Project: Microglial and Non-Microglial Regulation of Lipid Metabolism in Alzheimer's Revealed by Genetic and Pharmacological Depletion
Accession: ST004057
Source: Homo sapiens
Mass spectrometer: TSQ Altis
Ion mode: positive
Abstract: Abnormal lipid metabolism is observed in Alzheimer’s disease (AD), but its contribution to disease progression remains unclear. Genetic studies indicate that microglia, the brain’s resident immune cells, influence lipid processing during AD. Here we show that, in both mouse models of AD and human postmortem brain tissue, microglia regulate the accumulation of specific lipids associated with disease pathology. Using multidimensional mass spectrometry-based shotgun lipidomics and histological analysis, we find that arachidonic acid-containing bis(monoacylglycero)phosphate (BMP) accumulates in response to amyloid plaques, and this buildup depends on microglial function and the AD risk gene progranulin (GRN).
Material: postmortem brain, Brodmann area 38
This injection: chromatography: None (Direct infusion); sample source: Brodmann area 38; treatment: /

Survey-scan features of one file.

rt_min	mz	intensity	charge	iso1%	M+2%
6.16	901.2	2.7e5	-	-	-
6.16	953.4	2.6e5	-	-	-
6.16	939.8	2.3e5	-	-	-
6.16	883.1	1.8e5	-	-	-
6.17	878.0	3.4e5	-	-	-
6.17	890.8	3.2e5	-	-	-
6.17	912.8	2.9e5	-	-	-
6.19	842.3	3.4e5	-	-	-
6.19	925.1	3.1e5	-	-	-
6.19	974.4	2.2e5	-	-	-
6.19	989.8	2.0e5	-	-	-
6.20	967.3	3.3e5	-	-	-
6.20	873.7	3.3e5	-	-	-
6.20	870.7	3.0e5	-	-	-
6.20	864.9	3.0e5	-	-	-
6.20	941.7	2.3e5	-	-	-
6.21	805.0	3.7e5	-	-	-
6.21	683.8	3.2e5	-	-	-
6.21	972.4	3.2e5	-	-	-
6.21	744.3	2.8e5	-	-	-
6.21	882.3	2.6e5	-	-	-
6.21	856.2	2.4e5	-	-	-
6.21	969.9	2.3e5	-	-	-
6.23	924.6	3.4e5	-	-	-
6.23	964.2	3.1e5	-	-	-
6.23	886.0	2.8e5	-	-	-
6.23	954.1	2.4e5	-	-	-
6.23	991.6	2.4e5	-	-	-
6.23	961.0	2.0e5	-	-	-
6.23	823.1	1.9e5	-	-	-
6.23	844.2	1.8e5	-	-	-
6.24	966.6	3.2e5	-	-	-
6.24	863.8	2.7e5	-	-	-
6.24	978.1	2.6e5	-	-	-
6.24	887.8	2.3e5	-	-	-
6.25	663.1	3.6e5	-	-	-
6.25	852.7	3.6e5	-	-	-
6.25	868.4	3.4e5	-	-	-
6.25	871.5	3.3e5	-	-	-
6.25	979.1	2.9e5	-	-	-
6.25	938.5	2.6e5	-	-	-
6.25	980.7	2.6e5	-	-	-
6.25	999.0	2.4e5	-	-	-
6.25	904.5	2.3e5	-	-	-
6.27	758.9	3.5e5	-	-	-
6.27	841.4	3.1e5	-	-	-
6.27	726.2	3.0e5	-	-	-
6.27	913.2	2.8e5	-	-	-
6.27	864.1	2.8e5	-	-	-
6.28	923.6	3.3e5	-	-	-
6.28	858.0	2.8e5	-	-	-
6.28	959.3	2.5e5	-	-	-
6.29	996.8	2.6e5	-	-	-
6.29	869.8	2.4e5	-	-	-
6.31	762.2	3.3e5	-	-	-
6.31	974.0	3.2e5	1	90	-
6.31	895.8	2.8e5	-	-	-
6.31	907.8	2.2e5	-	-	-
6.32	887.2	3.3e5	-	-	-
6.32	917.2	3.2e5	-	-	-
6.33	897.0	3.0e5	-	-	-
6.33	949.9	2.9e5	-	-	-
6.33	951.9	2.3e5	-	-	-
6.33	977.3	2.1e5	-	-	-
6.33	998.1	2.1e5	-	-	-
6.35	904.8	3.1e5	-	-	-
6.35	668.0	3.0e5	-	-	-
6.35	837.2	2.9e5	-	-	-
6.35	853.9	2.9e5	-	-	-
6.35	902.1	2.0e5	-	-	-
6.35	976.5	2.0e5	-	-	-
6.35	862.1	1.9e5	-	-	-
6.36	842.9	3.7e5	1	75	-
6.36	941.6	2.5e5	-	-	-
6.37	716.2	3.6e5	-	-	-
6.37	871.9	3.3e5	-	-	-
6.37	870.2	2.9e5	-	-	-
6.39	746.2	3.6e5	-	-	-
6.39	757.3	3.6e5	-	-	-
6.39	890.1	3.3e5	-	-	-
6.39	939.8	2.8e5	-	-	-
6.39	839.1	2.4e5	-	-	-
6.40	890.9	3.6e5	-	-	-
6.40	975.7	2.3e5	-	-	-
6.40	989.2	2.1e5	-	-	-
6.41	733.8	3.0e5	-	-	-
6.41	939.5	3.0e5	-	-	-
6.41	954.9	2.5e5	-	-	-
6.41	843.5	2.5e5	-	-	-
6.41	955.7	2.5e5	-	-	-
6.41	975.2	2.4e5	-	-	-
6.41	938.1	1.7e5	-	-	-
6.43	973.4	2.9e5	-	-	-
6.43	915.2	2.2e5	-	-	-
6.44	997.7	3.0e5	-	-	-
6.44	910.5	2.9e5	-	-	-
6.45	886.4	3.4e5	-	-	-
6.45	933.8	2.7e5	-	-	-
6.47	602.3	3.5e5	-	-	-
6.47	845.5	3.3e5	-	-	-
